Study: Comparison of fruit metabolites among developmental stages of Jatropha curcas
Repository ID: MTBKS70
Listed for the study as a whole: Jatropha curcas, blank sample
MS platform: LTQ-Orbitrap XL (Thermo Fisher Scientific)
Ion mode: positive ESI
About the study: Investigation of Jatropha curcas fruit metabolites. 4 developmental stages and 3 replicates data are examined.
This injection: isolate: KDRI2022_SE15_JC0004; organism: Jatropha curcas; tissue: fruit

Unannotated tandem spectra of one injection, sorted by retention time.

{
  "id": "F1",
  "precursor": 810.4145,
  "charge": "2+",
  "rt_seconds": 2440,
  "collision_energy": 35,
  "peak_mz": [308.134, 439.099, 456.255, 538.202, 665.825, 666.515, 679.811, 680.526, 681.597, 722.370, 723.107, 727.818, 728.516, 736.330, 737.065, 737.959, 780.424, 788.076, 788.908, 792.823, 793.629, 794.337, 801.251, 802.086, 994.411, 995.483, 1065.456, 1066.480, 1067.531, 1164.457, 1165.489, 1166.440, 1221.502, 1222.500, 1223.493],
  "ab": [40, 33, 31, 33, 156, 119, 488, 517, 57, 130, 146, 67, 33, 972, 999, 101, 30, 258, 54, 53, 82, 32, 62, 251, 66, 39, 134, 62, 30, 324, 188, 67, 146, 93, 38]
}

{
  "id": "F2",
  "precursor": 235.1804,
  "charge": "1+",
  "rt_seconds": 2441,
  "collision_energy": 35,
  "peak_mz": [86.058, 87.094],
  "ab": [999, 60]
}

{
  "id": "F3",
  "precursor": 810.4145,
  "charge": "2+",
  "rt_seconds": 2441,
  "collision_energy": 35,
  "peak_mz": [666.261, 666.892, 680.268, 681.046, 722.736, 723.463, 728.041, 736.734, 737.504, 788.548, 793.488, 801.865, 802.472, 994.579, 995.443, 1065.421, 1066.387, 1164.590, 1165.499, 1166.462, 1221.526, 1222.523, 1223.414],
  "ab": [134, 42, 623, 129, 128, 42, 46, 999, 421, 256, 46, 106, 617, 42, 33, 57, 85, 154, 220, 75, 54, 92, 48]
}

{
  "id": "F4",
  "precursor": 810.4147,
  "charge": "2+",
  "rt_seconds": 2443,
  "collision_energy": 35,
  "peak_mz": [308.215, 666.195, 667.038, 679.869, 680.501, 681.431, 722.737, 723.622, 728.179, 736.685, 737.441, 788.291, 789.123, 793.663, 801.803, 802.466, 994.451, 995.497, 1065.412, 1066.471, 1164.446, 1165.474, 1166.484, 1221.428, 1222.423, 1223.531],
  "ab": [33, 164, 45, 211, 489, 48, 160, 38, 39, 999, 376, 179, 54, 58, 211, 493, 33, 57, 57, 110, 137, 232, 68, 50, 91, 36]
}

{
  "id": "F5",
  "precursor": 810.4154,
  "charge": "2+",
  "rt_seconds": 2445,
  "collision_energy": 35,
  "peak_mz": [308.207, 666.165, 666.806, 680.174, 680.911, 722.803, 723.585, 728.163, 736.727, 737.463, 788.254, 788.924, 793.574, 801.862, 802.475, 994.479, 995.407, 1065.422, 1066.417, 1164.396, 1165.431, 1166.489, 1221.509, 1222.460, 1223.515],
  "ab": [33, 127, 35, 556, 117, 130, 51, 43, 999, 331, 140, 110, 55, 176, 415, 32, 43, 67, 97, 101, 237, 91, 51, 101, 36]
}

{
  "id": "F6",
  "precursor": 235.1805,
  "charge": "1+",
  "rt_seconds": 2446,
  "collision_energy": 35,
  "peak_mz": [86.071, 87.174],
  "ab": [999, 52]
}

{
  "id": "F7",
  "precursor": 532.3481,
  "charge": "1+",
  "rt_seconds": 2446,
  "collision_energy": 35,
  "peak_mz": [243.194, 261.196, 335.310, 352.437, 353.270, 431.141, 487.120, 497.211, 514.075, 514.910],
  "ab": [57, 150, 126, 52, 828, 83, 113, 999, 103, 154]
}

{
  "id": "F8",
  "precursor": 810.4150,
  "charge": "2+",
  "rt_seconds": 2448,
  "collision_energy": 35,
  "peak_mz": [308.161, 439.027, 456.172, 538.170, 555.291, 665.629, 666.240, 680.086, 681.138, 722.387, 723.108, 727.650, 728.540, 736.313, 736.994, 737.948, 788.112, 789.153, 793.137, 793.891, 801.818, 802.428, 994.360, 995.462, 1065.367, 1066.347, 1164.433, 1165.543, 1166.560, 1221.451, 1222.423, 1223.456],
  "ab": [47, 37, 57, 33, 31, 36, 222, 870, 172, 126, 171, 44, 52, 904, 999, 76, 277, 45, 100, 69, 215, 42, 62, 43, 135, 85, 340, 167, 52, 120, 99, 46]
}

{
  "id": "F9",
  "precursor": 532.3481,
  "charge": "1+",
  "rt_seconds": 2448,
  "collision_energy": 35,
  "peak_mz": [243.281, 261.248, 335.387, 353.168, 497.193, 514.672],
  "ab": [49, 99, 107, 830, 999, 189]
}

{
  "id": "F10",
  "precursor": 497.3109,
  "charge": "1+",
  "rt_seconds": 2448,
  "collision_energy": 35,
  "peak_mz": [159.188, 171.138, 173.181, 183.213, 185.080, 199.102, 201.212, 211.098, 213.236, 243.253, 259.278, 261.205, 279.134, 289.194, 301.249, 303.224, 315.249, 327.286, 333.305, 335.263, 336.283, 341.305, 345.358, 351.303, 353.396, 363.279, 369.333, 377.253, 387.233, 405.287, 419.230, 425.380, 431.292, 443.299, 461.266, 479.225],
  "ab": [67, 49, 91, 45, 65, 57, 64, 41, 56, 135, 58, 196, 48, 41, 45, 106, 76, 90, 107, 999, 80, 59, 82, 224, 41, 58, 259, 81, 122, 98, 86, 73, 59, 461, 398, 572]
}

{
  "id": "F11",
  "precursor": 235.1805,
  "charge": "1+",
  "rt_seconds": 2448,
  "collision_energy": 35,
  "peak_mz": [86.041, 87.086],
  "ab": [999, 542]
}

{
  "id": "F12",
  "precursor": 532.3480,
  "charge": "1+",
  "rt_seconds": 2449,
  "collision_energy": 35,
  "peak_mz": [243.142, 261.183, 335.368, 353.174, 497.172, 513.729, 514.758],
  "ab": [47, 97, 139, 851, 999, 35, 172]
}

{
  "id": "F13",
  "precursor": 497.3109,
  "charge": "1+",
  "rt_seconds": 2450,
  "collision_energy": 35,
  "peak_mz": [159.098, 161.178, 171.122, 183.102, 187.087, 201.151, 227.254, 241.259, 243.250, 259.181, 261.200, 285.343, 303.211, 309.321, 315.265, 317.281, 323.353, 327.187, 333.292, 335.245, 336.353, 341.226, 345.305, 351.213, 363.238, 369.238, 377.367, 387.259, 405.176, 419.354, 425.388, 431.288, 443.305, 444.311, 461.277, 479.190],
  "ab": [73, 44, 61, 64, 40, 67, 39, 54, 99, 51, 261, 46, 86, 44, 81, 71, 55, 99, 103, 999, 105, 71, 86, 217, 52, 203, 88, 126, 125, 82, 70, 53, 460, 49, 412, 472]
}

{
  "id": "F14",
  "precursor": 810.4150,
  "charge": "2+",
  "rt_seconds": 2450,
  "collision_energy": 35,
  "peak_mz": [308.204, 666.042, 667.140, 671.470, 680.036, 680.985, 722.578, 723.574, 727.563, 728.550, 736.276, 737.084, 787.827, 788.446, 789.183, 793.123, 794.102, 801.773, 994.418, 995.479, 1065.368, 1066.509, 1136.446, 1164.489, 1165.519, 1166.508, 1221.434, 1222.520, 1223.471],
  "ab": [38, 176, 31, 34, 898, 177, 199, 55, 37, 37, 934, 999, 168, 109, 60, 95, 58, 213, 63, 42, 130, 68, 31, 301, 210, 74, 147, 82, 42]
}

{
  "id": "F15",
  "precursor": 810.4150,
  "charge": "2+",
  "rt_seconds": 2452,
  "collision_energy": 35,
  "peak_mz": [666.093, 679.823, 680.491, 681.490, 722.415, 723.066, 735.986, 736.695, 738.024, 788.111, 789.211, 793.583, 801.699, 994.309, 1065.472, 1066.406, 1164.420, 1165.479, 1166.548, 1221.494, 1222.535],
  "ab": [109, 274, 272, 31, 59, 74, 45, 999, 30, 171, 39, 62, 96, 44, 65, 32, 161, 123, 41, 71, 44]
}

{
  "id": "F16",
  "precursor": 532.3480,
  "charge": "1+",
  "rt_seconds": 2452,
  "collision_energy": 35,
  "peak_mz": [261.269, 335.300, 353.175, 497.191, 514.333, 514.943],
  "ab": [101, 122, 864, 999, 87, 98]
}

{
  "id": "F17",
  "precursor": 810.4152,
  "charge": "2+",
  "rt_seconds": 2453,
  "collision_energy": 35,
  "peak_mz": [308.158, 665.957, 666.813, 680.051, 681.011, 722.622, 728.287, 735.973, 736.586, 737.540, 787.836, 788.577, 793.143, 793.852, 801.802, 994.418, 1065.460, 1066.346, 1164.448, 1165.443, 1166.502, 1221.370, 1222.467],
  "ab": [34, 113, 31, 579, 114, 129, 32, 45, 999, 263, 101, 83, 71, 41, 152, 38, 76, 51, 222, 112, 42, 81, 50]
}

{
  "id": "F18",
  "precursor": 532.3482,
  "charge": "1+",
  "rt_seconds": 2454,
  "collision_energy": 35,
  "peak_mz": [243.219, 261.177, 335.282, 353.158, 497.160, 513.750, 514.724],
  "ab": [59, 112, 117, 833, 999, 35, 174]
}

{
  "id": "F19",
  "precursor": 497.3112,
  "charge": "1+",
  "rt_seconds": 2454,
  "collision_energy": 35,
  "peak_mz": [159.192, 161.196, 171.149, 173.158, 175.188, 183.133, 187.112, 199.040, 241.275, 243.205, 259.272, 261.229, 285.247, 303.241, 309.167, 315.212, 317.316, 327.247, 333.325, 335.217, 336.257, 341.291, 345.320, 351.270, 363.351, 369.329, 377.370, 387.212, 405.135, 419.229, 425.282, 443.277, 444.318, 461.257, 479.193, 480.335],
  "ab": [70, 60, 47, 59, 45, 51, 77, 49, 56, 113, 54, 199, 45, 74, 46, 94, 64, 86, 108, 999, 105, 54, 65, 209, 59, 232, 96, 100, 131, 67, 69, 461, 46, 392, 559, 51]
}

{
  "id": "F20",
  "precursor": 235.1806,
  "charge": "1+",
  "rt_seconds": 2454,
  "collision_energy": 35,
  "peak_mz": [86.010, 87.045, 166.053],
  "ab": [999, 587, 40]
}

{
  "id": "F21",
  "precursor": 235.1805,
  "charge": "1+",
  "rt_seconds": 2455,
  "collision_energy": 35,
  "peak_mz": [86.055, 87.062],
  "ab": [999, 59]
}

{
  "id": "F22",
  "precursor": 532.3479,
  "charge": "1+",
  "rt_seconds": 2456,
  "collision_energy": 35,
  "peak_mz": [243.246, 261.230, 335.374, 353.219, 497.165, 513.492, 514.663],
  "ab": [51, 108, 108, 760, 999, 30, 208]
}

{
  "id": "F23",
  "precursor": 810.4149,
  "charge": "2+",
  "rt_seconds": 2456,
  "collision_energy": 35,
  "peak_mz": [666.199, 666.896, 680.172, 681.074, 722.753, 723.571, 728.180, 736.675, 737.494, 788.204, 789.073, 801.859, 802.530, 994.495, 1065.408, 1066.532, 1164.503, 1165.497, 1166.498, 1221.588, 1222.544],
  "ab": [135, 36, 572, 117, 143, 38, 39, 999, 307, 136, 51, 392, 334, 49, 79, 70, 191, 176, 67, 72, 73]
}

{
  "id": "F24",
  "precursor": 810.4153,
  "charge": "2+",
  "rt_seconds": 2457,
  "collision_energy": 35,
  "peak_mz": [308.193, 439.230, 456.306, 538.232, 666.102, 667.168, 679.799, 680.576, 722.587, 723.545, 727.882, 736.321, 737.054, 737.972, 788.099, 789.140, 792.815, 793.443, 794.072, 801.910, 994.342, 995.461, 1065.359, 1066.427, 1164.410, 1165.499, 1166.432, 1221.432, 1222.559, 1223.503],
  "ab": [47, 35, 40, 36, 229, 44, 528, 551, 214, 59, 63, 999, 899, 43, 267, 47, 44, 67, 48, 173, 70, 41, 138, 84, 332, 183, 69, 139, 95, 32]
}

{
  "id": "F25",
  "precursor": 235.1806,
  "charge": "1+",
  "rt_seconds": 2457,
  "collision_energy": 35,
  "peak_mz": [86.050, 87.060],
  "ab": [999, 70]
}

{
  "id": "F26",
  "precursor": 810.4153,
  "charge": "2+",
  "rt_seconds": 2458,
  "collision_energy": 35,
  "peak_mz": [308.136, 456.207, 665.950, 666.907, 680.046, 680.858, 681.491, 722.594, 723.533, 727.679, 736.343, 737.135, 787.796, 788.447, 792.714, 793.522, 801.224, 801.828, 802.480, 994.401, 1065.447, 1066.478, 1164.472, 1165.535, 1166.486, 1221.468, 1222.514],
  "ab": [43, 37, 166, 65, 732, 98, 82, 180, 48, 34, 999, 873, 137, 167, 30, 108, 46, 387, 96, 57, 132, 54, 280, 161, 66, 104, 72]
}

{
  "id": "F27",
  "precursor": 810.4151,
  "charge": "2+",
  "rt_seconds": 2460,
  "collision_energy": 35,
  "peak_mz": [666.358, 680.048, 681.042, 722.597, 728.038, 736.580, 737.434, 738.041, 788.058, 789.138, 793.148, 794.105, 801.792, 802.563, 994.376, 1065.391, 1066.434, 1164.456, 1165.490, 1166.424, 1221.434, 1222.524],
  "ab": [144, 489, 113, 133, 30, 999, 163, 54, 179, 37, 54, 39, 234, 54, 42, 78, 54, 197, 115, 44, 79, 55]
}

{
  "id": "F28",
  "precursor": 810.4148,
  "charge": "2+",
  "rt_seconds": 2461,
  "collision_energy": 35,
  "peak_mz": [308.294, 666.055, 680.074, 681.134, 722.574, 723.609, 727.678, 736.556, 737.521, 787.772, 788.646, 793.233, 794.109, 801.804, 994.398, 1065.388, 1066.428, 1164.523, 1165.456, 1166.439, 1221.462, 1222.488],
  "ab": [31, 119, 509, 94, 123, 32, 37, 999, 190, 84, 93, 59, 33, 134, 32, 84, 51, 213, 86, 46, 86, 57]
}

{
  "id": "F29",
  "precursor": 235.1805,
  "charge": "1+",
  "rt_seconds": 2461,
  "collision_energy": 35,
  "peak_mz": [86.057, 87.114],
  "ab": [999, 54]
}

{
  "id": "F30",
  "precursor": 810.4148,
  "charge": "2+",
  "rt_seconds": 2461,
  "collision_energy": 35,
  "peak_mz": [666.046, 680.056, 681.024, 722.573, 723.512, 736.588, 737.626, 787.777, 788.439, 789.102, 793.281, 801.752, 802.546, 994.360, 1065.383, 1066.438, 1164.432, 1165.443, 1166.478, 1221.500, 1222.609],
  "ab": [125, 444, 120, 113, 37, 999, 175, 81, 75, 40, 58, 223, 53, 46, 73, 46, 165, 107, 45, 75, 48]
}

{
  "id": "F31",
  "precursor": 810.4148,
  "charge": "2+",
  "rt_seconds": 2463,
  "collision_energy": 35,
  "peak_mz": [666.235, 680.048, 681.068, 722.385, 723.086, 728.130, 736.742, 788.033, 793.654, 801.904, 994.416, 1065.429, 1066.419, 1164.413, 1165.538, 1221.446, 1222.551],
  "ab": [137, 417, 86, 54, 71, 35, 999, 112, 48, 89, 35, 70, 32, 161, 94, 66, 50]
}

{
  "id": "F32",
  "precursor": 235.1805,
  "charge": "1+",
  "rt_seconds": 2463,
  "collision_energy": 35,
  "peak_mz": [86.026, 87.059],
  "ab": [999, 54]
}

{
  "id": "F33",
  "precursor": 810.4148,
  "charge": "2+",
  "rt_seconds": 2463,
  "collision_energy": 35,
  "peak_mz": [456.249, 665.878, 666.554, 680.065, 681.009, 722.632, 723.571, 727.838, 736.559, 737.669, 787.715, 788.511, 793.037, 793.954, 801.722, 802.463, 994.275, 1065.486, 1066.431, 1164.406, 1165.488, 1166.538, 1221.422, 1222.466],
  "ab": [33, 87, 62, 476, 132, 132, 44, 52, 999, 251, 86, 112, 59, 47, 279, 95, 48, 75, 52, 203, 127, 43, 76, 45]
}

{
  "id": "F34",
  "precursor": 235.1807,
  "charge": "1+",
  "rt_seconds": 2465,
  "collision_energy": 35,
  "peak_mz": [86.051, 87.109],
  "ab": [999, 57]
}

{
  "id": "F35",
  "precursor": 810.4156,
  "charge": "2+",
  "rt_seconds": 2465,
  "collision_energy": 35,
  "peak_mz": [308.126, 666.088, 680.048, 680.930, 722.654, 723.509, 728.041, 736.590, 737.416, 738.070, 788.072, 789.059, 793.246, 801.805, 802.591, 994.291, 995.409, 1065.410, 1066.394, 1164.436, 1165.465, 1166.459, 1221.496, 1222.560],
  "ab": [31, 108, 467, 77, 105, 33, 40, 999, 167, 61, 154, 40, 59, 292, 61, 30, 31, 65, 53, 177, 110, 38, 77, 50]
}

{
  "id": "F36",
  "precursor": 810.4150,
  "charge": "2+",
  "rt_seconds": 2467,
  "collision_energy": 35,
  "peak_mz": [308.178, 666.083, 679.838, 680.499, 681.536, 722.283, 722.969, 728.526, 736.587, 737.416, 738.066, 787.856, 788.575, 793.580, 801.803, 802.585, 994.395, 1065.386, 1066.445, 1164.411, 1165.509, 1166.612, 1221.470, 1222.553],
  "ab": [32, 98, 243, 302, 33, 60, 86, 38, 999, 160, 72, 95, 76, 62, 286, 76, 40, 72, 43, 208, 134, 57, 76, 54]
}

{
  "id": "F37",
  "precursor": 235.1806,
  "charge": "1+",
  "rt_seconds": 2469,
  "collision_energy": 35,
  "peak_mz": [86.007, 87.062],
  "ab": [999, 60]
}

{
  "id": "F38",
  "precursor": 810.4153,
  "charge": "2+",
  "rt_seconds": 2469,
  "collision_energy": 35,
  "peak_mz": [308.234, 439.034, 456.212, 666.225, 679.904, 680.512, 681.420, 722.521, 723.593, 727.623, 736.307, 737.077, 738.365, 788.070, 789.077, 793.035, 793.953, 801.819, 802.466, 994.392, 995.518, 1065.408, 1066.446, 1164.424, 1165.461, 1166.463, 1221.470, 1222.539],
  "ab": [41, 35, 45, 200, 478, 347, 41, 181, 55, 38, 831, 999, 36, 256, 61, 61, 45, 398, 83, 72, 33, 112, 68, 274, 219, 50, 117, 77]
}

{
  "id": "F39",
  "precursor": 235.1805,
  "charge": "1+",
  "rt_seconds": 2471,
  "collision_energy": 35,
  "peak_mz": [86.029, 87.130],
  "ab": [999, 60]
}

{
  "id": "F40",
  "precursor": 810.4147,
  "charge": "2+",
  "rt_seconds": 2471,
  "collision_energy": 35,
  "peak_mz": [308.265, 439.295, 456.110, 538.188, 665.813, 666.652, 679.742, 680.538, 681.638, 722.569, 723.702, 727.644, 728.350, 736.301, 736.904, 737.638, 788.113, 789.231, 793.289, 801.474, 802.097, 802.906, 994.394, 995.325, 1065.368, 1066.433, 1164.477, 1165.486, 1166.466, 1221.484, 1222.541, 1223.619],
  "ab": [30, 33, 34, 36, 133, 162, 443, 519, 52, 170, 51, 51, 34, 999, 762, 401, 295, 81, 127, 99, 386, 33, 82, 31, 141, 83, 299, 209, 61, 147, 80, 30]
}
